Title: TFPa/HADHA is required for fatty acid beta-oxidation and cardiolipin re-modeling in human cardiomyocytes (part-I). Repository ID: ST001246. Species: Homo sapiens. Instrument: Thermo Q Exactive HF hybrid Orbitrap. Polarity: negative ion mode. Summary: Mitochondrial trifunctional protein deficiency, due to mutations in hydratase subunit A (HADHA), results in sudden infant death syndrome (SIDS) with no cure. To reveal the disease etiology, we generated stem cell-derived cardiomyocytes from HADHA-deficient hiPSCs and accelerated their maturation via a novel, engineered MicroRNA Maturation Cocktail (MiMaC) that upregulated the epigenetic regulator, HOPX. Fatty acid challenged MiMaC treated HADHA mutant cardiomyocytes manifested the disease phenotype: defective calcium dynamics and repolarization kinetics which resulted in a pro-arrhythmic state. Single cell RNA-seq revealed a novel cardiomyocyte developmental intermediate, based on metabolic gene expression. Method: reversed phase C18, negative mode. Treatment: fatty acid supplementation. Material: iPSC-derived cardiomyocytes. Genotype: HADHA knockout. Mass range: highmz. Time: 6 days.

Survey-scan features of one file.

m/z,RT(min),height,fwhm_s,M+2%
1436.9728,8.88,3.5e4,5,-
1680.9733,8.88,2.7e4,5,-
1682.9471,8.88,2.4e4,3,-
1722.9628,8.88,2.3e4,2,-
1518.9676,8.88,2.0e4,4,-
1605.9810,8.89,3.4e4,5,-
1567.9815,8.89,1.2e5,6,58
1413.9805,8.89,8.3e4,5,-
1626.0104,8.89,3.3e4,2,-
1485.0082,8.89,2.8e4,3,-
1715.9364,8.89,2.4e4,2,-
1547.9914,8.89,2.2e4,9,-
1695.9454,8.89,2.2e4,2,-
1679.9667,8.89,4.2e4,6,-
1688.9694,8.89,1.9e4,3,-
1664.0081,8.90,9.9e4,4,-
1563.9904,8.90,8.3e4,7,-
1604.9844,8.90,5.7e4,5,-
1508.0414,8.90,5.5e4,10,-
1642.9370,8.90,5.5e4,6,-
1608.0182,8.90,5.1e4,9,-
1666.9827,8.90,5.0e4,4,53
1651.9902,8.90,3.3e4,4,-
1732.9914,8.90,2.7e4,3,-
1612.9848,8.90,2.4e4,3,-
1388.9674,8.90,2.3e4,5,-
1602.9986,8.90,2.1e4,3,-
1646.9495,8.90,2.1e4,3,-
1627.9416,8.90,2.0e4,2,-
1601.9180,8.90,1.9e4,4,-
1713.9606,8.90,1.8e4,2,-
1435.9854,8.90,7.6e4,5,-
1644.9462,8.90,4.8e4,7,-
1618.9118,8.90,4.5e4,2,-
1721.9577,8.90,2.8e4,4,-
1685.9832,8.90,2.7e4,2,81
1610.0083,8.90,2.6e4,3,-
1724.9379,8.90,1.9e4,2,-
1672.9491,8.90,1.9e4,2,-
1446.0108,8.90,1.8e4,3,-
1674.8830,8.90,1.7e4,2,-
1407.9730,8.91,2.2e4,4,-
1682.9611,8.91,2.0e4,2,-
1700.9149,8.91,1.7e4,3,78
1629.9965,8.91,1.7e4,1,-
1433.9865,8.91,1.0e5,5,-
1665.0110,8.91,9.5e4,4,-
1414.9853,8.91,7.9e4,5,17
1639.9627,8.91,6.9e4,2,-
1609.0208,8.91,4.3e4,10,-
1610.9962,8.91,4.2e4,9,-
1669.9566,8.91,3.0e4,3,67
1387.9635,8.91,2.9e4,3,-
1599.9213,8.91,2.9e4,3,-
1723.9579,8.91,2.7e4,2,-
1565.9922,8.91,2.6e4,3,-
1469.9427,8.91,2.2e4,3,-
1409.9665,8.91,1.7e4,1,-
1689.9968,8.91,1.7e4,3,-
1748.9772,8.91,2.4e4,3,-
1593.9878,8.91,1.8e4,3,-
1570.9895,8.91,1.8e4,7,-
1457.9800,8.93,1.7e4,3,-
1486.0206,8.96,2.5e4,7,-
1619.4034,8.96,2.0e4,3,-
1323.9356,8.97,4.7e4,6,43
1609.3735,8.97,3.3e4,4,73
1634.3940,8.97,2.4e4,4,-
1620.4066,8.98,2.0e4,3,-
1468.0210,8.98,8.8e4,6,-
1270.8708,8.99,2.7e4,5,-
1487.9966,9.00,7.8e4,6,-
1549.9839,9.00,1.9e4,7,-
1409.9885,9.00,3.6e4,6,-
1469.0228,9.00,3.0e4,5,-
1610.0176,9.00,2.6e4,8,-
1271.8746,9.00,2.1e4,4,-
1371.9325,9.01,8.5e4,6,-
1490.0096,9.01,3.1e4,6,-
1532.0530,9.03,5.1e4,3,-
1554.0396,9.03,2.1e4,4,-
1492.0349,9.04,3.3e4,4,59
1456.9139,9.04,2.7e4,6,-
1607.9984,9.04,2.1e4,1,-
1457.9000,9.05,2.0e4,3,-
1563.9234,9.05,1.8e4,2,-
1455.9107,9.05,2.9e4,3,-
1553.0373,9.06,4.4e4,4,-
1568.9024,9.06,2.1e4,4,-
1639.9858,9.06,2.1e4,2,-
1564.9198,9.06,2.1e4,3,-
1540.8861,9.07,1.7e4,3,-
1531.0491,9.07,1.3e5,7,-
1481.9218,9.07,7.5e4,5,-
1505.9547,9.07,6.5e4,2,-
1486.9485,9.07,4.0e4,6,-
1412.0039,9.07,3.0e4,6,-
1552.0257,9.08,4.6e4,5,-
1519.9749,9.08,3.1e4,7,-
1658.9789,9.08,1.9e4,2,-
